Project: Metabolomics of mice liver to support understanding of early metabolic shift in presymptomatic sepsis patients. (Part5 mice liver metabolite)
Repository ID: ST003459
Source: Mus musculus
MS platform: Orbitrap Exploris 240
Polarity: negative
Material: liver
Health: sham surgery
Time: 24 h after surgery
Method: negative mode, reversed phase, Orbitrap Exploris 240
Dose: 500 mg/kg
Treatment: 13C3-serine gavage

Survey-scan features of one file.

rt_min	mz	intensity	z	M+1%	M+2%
2.42	121.905	5.4e4	-	-	-
2.47	231.871	6.3e4	-	-	-
2.48	229.874	1.8e5	-	-	-
2.48	258.182	1.7e5	1	14	-
2.48	102.934	7.7e4	-	-	-
2.48	306.077	7.6e4	1	28	-
2.49	265.851	5.1e4	-	-	-
2.53	143.884	9.7e4	-	-	-
2.54	145.941	4.7e4	-	-	-
2.56	116.928	2.4e5	-	-	-
2.56	656.715	9.7e4	1	30	14
2.56	463.794	5.2e4	-	-	-
2.58	309.856	4.7e4	-	-	-
2.61	116.929	2.2e5	-	-	-
2.63	228.968	3.2e5	1	8	-
2.63	218.939	3.1e5	1	9	35
2.63	298.906	3.1e5	1	14	70
2.63	309.989	2.5e5	1	16	-
2.63	292.871	1.9e5	1	9	14
2.63	256.894	1.4e5	-	-	-
2.63	208.910	1.3e5	-	-	-
2.63	227.960	1.3e5	-	-	-
2.63	244.963	1.2e5	1	17	27
2.63	381.943	1.2e5	-	-	-
2.63	234.934	1.2e5	-	-	-
2.63	290.010	1.0e5	-	-	-
2.63	275.906	9.0e4	-	-	-
2.63	210.958	9.0e4	-	-	-
2.63	250.905	8.8e4	-	-	-
2.63	385.891	7.4e4	-	-	-
2.63	210.907	7.2e4	-	-	-
2.63	256.963	7.1e4	-	-	-
2.63	260.934	7.0e4	-	-	-
2.63	383.939	6.9e4	-	-	-
2.63	311.883	6.0e4	-	-	-
2.63	340.945	4.9e4	-	-	-
2.63	285.935	4.6e4	-	-	-
2.63	270.911	4.5e4	-	-	-
2.64	217.931	1.9e5	-	-	-
2.64	262.015	1.3e5	1	15	-
